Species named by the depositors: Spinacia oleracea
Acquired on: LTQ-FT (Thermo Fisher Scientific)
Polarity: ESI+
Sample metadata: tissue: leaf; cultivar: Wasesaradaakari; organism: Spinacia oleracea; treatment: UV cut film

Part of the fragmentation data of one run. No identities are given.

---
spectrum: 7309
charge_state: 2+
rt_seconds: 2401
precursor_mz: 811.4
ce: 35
peaks:
  666.1: 24
  679.7: 29
  680.4: 45
  722.6: 21
  736.5: 100
  737.3: 19
  788.1: 15
  793.2: 6
  1065.3: 12
  1066.3: 6
  1164.4: 20
  1165.5: 15
  1221.5: 12
  1222.5: 11

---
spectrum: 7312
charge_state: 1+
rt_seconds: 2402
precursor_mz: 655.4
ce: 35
peaks:
  296.5: 32
  311.4: 18
  367.5: 21
  373.0: 21
  462.7: 27
  467.3: 37
  557.6: 16
  567.5: 100
  580.1: 15
  597.5: 16
  599.4: 15
  600.6: 26
  624.8: 14
  637.3: 67

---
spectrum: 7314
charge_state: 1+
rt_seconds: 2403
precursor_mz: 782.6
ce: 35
peaks:
  478.4: 100
  496.4: 64
  522.4: 21
  526.3: 84
  544.3: 14
  599.2: 22
  599.8: 17
  639.4: 23
  651.5: 31
  653.0: 25
  698.3: 21
  707.8: 40
  723.3: 41
  736.4: 19

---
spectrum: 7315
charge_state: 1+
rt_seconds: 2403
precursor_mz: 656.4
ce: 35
peaks:
  354.8: 37
  371.6: 42
  381.3: 34
  430.9: 27
  506.4: 37
  569.2: 24
  597.1: 58
  613.7: 44
  624.4: 49
  626.4: 24
  637.7: 100
  641.5: 49

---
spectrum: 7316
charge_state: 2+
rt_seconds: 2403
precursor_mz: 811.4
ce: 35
peaks:
  666.1: 27
  680.0: 67
  681.0: 16
  722.6: 15
  736.6: 100
  737.4: 20
  788.1: 17
  793.1: 6
  1065.4: 9
  1066.4: 7
  1164.5: 17
  1165.5: 14
  1221.4: 11
  1222.5: 7

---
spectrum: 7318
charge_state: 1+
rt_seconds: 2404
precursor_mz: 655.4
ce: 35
peaks:
  200.3: 28
  311.5: 12
  352.4: 15
  369.3: 30
  443.3: 26
  503.8: 13
  510.4: 13
  540.5: 19
  558.2: 14
  568.5: 100
  596.4: 33
  611.2: 12
  625.2: 19
  637.3: 37

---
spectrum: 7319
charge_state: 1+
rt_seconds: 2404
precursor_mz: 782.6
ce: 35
peaks:
  313.1: 16
  478.5: 86
  496.2: 94
  520.3: 14
  526.0: 100
  542.7: 56
  580.7: 33
  651.8: 22
  665.5: 24
  702.7: 17
  708.5: 76
  722.0: 26
  723.3: 32
  759.7: 38

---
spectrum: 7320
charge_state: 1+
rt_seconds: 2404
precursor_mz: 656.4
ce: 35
peaks:
  341.1: 35
  368.5: 22
  389.1: 20
  393.3: 25
  409.0: 93
  414.4: 29
  469.9: 39
  484.1: 20
  502.4: 91
  509.3: 26
  553.7: 100
  577.0: 27
  637.7: 25
  638.5: 43

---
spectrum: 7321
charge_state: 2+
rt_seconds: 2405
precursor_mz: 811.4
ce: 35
peaks:
  666.1: 25
  680.1: 78
  681.0: 10
  722.6: 19
  723.5: 5
  736.6: 100
  737.5: 20
  788.1: 15
  1065.4: 8
  1164.4: 22
  1165.4: 18
  1166.5: 6
  1221.5: 9
  1222.5: 9

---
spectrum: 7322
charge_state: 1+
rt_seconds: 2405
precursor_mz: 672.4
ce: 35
peaks:
  303.4: 70
  528.3: 64
  558.5: 100
  559.4: 43
  574.5: 26
  654.8: 26

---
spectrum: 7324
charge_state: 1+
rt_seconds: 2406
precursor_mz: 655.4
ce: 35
peaks:
  252.2: 20
  326.1: 47
  369.3: 80
  370.2: 23
  496.3: 25
  540.2: 60
  542.3: 26
  558.2: 27
  584.5: 22
  596.3: 100
  624.4: 45
  638.2: 53
  640.5: 30

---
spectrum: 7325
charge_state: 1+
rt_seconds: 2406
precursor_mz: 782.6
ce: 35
peaks:
  312.8: 12
  355.6: 14
  478.5: 15
  496.2: 100
  526.4: 93
  599.6: 16
  614.2: 12
  641.4: 8
  651.3: 13
  653.2: 10
  683.3: 17
  707.8: 21
  722.3: 90
  723.1: 12

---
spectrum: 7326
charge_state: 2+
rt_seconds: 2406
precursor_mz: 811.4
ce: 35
peaks:
  666.1: 23
  680.0: 67
  681.0: 12
  722.7: 22
  736.6: 100
  737.4: 13
  788.1: 14
  793.1: 7
  1065.4: 11
  1066.4: 7
  1164.5: 17
  1165.5: 15
  1221.5: 9
  1222.5: 8

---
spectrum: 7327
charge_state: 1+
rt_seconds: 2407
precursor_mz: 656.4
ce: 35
peaks:
  210.6: 35
  237.0: 53
  255.4: 48
  304.4: 71
  378.9: 100
  406.8: 38
  444.4: 59
  446.3: 39
  474.9: 56
  578.9: 87
  585.8: 61
  607.1: 60
  609.2: 56
  638.5: 39

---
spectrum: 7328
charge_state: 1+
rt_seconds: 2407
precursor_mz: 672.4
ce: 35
peaks:
  293.4: 26
  449.5: 33
  486.5: 31
  510.5: 32
  559.7: 71
  564.4: 26
  568.4: 30
  574.4: 29
  584.4: 38
  612.1: 50
  615.5: 37
  617.8: 42
  650.9: 68
  654.3: 100

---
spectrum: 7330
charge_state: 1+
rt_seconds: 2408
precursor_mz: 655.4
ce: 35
peaks:
  308.4: 34
  337.3: 68
  373.1: 83
  389.7: 39
  396.3: 43
  445.5: 39
  521.2: 70
  540.2: 100
  557.3: 47
  558.1: 34
  595.6: 38
  636.4: 39
  637.4: 36

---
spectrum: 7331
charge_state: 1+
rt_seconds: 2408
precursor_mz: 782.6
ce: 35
peaks:
  376.4: 47
  406.4: 17
  478.3: 49
  496.4: 100
  500.9: 30
  526.4: 71
  544.6: 33
  622.5: 21
  641.2: 14
  699.7: 39
  707.6: 34
  710.9: 20
  722.3: 48
  723.5: 12

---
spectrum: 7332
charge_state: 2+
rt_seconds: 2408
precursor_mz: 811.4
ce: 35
peaks:
  666.1: 33
  680.1: 100
  681.0: 17
  722.7: 26
  736.2: 55
  737.0: 100
  788.1: 24
  793.6: 18
  1065.4: 12
  1066.4: 11
  1164.5: 24
  1165.5: 22
  1221.4: 12
  1222.4: 12

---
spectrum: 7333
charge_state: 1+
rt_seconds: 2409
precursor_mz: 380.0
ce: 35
peaks:
  310.0: 10
  311.0: 32
  312.0: 100

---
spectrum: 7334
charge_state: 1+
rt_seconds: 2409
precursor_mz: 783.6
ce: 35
peaks:
  422.5: 18
  467.2: 14
  478.4: 19
  496.5: 57
  497.4: 25
  526.4: 100
  527.4: 45
  586.4: 13
  701.0: 21
  723.5: 17
  724.4: 15
  742.6: 8
  761.0: 21
  765.3: 8

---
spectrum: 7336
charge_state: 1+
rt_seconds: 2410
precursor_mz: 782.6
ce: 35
peaks:
  478.4: 100
  500.5: 8
  526.3: 88
  577.5: 17
  598.0: 22
  641.7: 31
  684.5: 16
  693.9: 32
  698.4: 17
  708.6: 15
  722.4: 58
  723.4: 46
  738.8: 27
  765.2: 28

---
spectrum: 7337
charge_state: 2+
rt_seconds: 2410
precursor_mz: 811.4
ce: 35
peaks:
  666.1: 19
  679.8: 31
  680.5: 42
  722.5: 17
  736.6: 100
  737.4: 17
  787.8: 7
  788.6: 12
  1065.4: 10
  1066.4: 6
  1164.5: 20
  1165.5: 13
  1221.5: 10
  1222.5: 7

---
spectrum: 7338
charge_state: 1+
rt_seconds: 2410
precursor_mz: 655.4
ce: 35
peaks:
  372.1: 43
  394.2: 38
  432.6: 42
  462.5: 38
  540.4: 47
  558.4: 32
  559.2: 80
  571.2: 17
  577.6: 19
  595.4: 30
  596.4: 33
  619.1: 55
  620.1: 100

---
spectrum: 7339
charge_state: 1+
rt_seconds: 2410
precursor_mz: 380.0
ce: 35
peaks:
  310.1: 11
  311.2: 38
  312.0: 100

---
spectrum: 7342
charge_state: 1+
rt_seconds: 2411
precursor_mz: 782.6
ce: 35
peaks:
  313.3: 18
  478.2: 56
  496.4: 63
  526.4: 51
  528.6: 9
  544.3: 15
  559.5: 10
  624.6: 28
  651.1: 65
  707.9: 98
  709.1: 23
  722.5: 100
  723.2: 37
  764.3: 12

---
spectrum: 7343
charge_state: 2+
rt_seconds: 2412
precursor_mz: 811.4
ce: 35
peaks:
  666.0: 22
  679.8: 30
  680.4: 45
  722.7: 17
  728.0: 6
  736.6: 100
  737.4: 14
  788.1: 15
  793.5: 8
  1065.4: 9
  1164.4: 20
  1165.5: 13
  1221.4: 10
  1222.5: 8

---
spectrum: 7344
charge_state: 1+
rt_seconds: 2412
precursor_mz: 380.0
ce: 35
peaks:
  310.1: 11
  311.1: 37
  312.0: 100

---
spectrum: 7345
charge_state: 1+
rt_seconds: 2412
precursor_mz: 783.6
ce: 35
peaks:
  348.1: 59
  357.4: 16
  478.4: 100
  479.6: 32
  496.4: 59
  497.3: 48
  526.1: 100
  527.3: 89
  558.8: 79
  652.3: 31
  653.2: 31
  660.1: 15
  708.8: 49
  723.6: 19

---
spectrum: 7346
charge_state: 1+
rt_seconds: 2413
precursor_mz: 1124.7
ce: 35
peaks:
  863.4: 5
  994.6: 8
  995.5: 9
  1037.6: 5
  1038.6: 6
  1065.6: 90
  1066.6: 100
  1067.6: 5
  1105.5: 21
  1106.6: 27

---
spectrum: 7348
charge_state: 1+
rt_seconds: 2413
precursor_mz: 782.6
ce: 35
peaks:
  313.5: 9
  360.3: 10
  419.8: 10
  469.3: 11
  478.4: 69
  496.5: 13
  526.3: 100
  544.2: 16
  599.5: 17
  651.3: 21
  707.8: 13
  708.9: 29
  722.3: 38
  759.4: 14
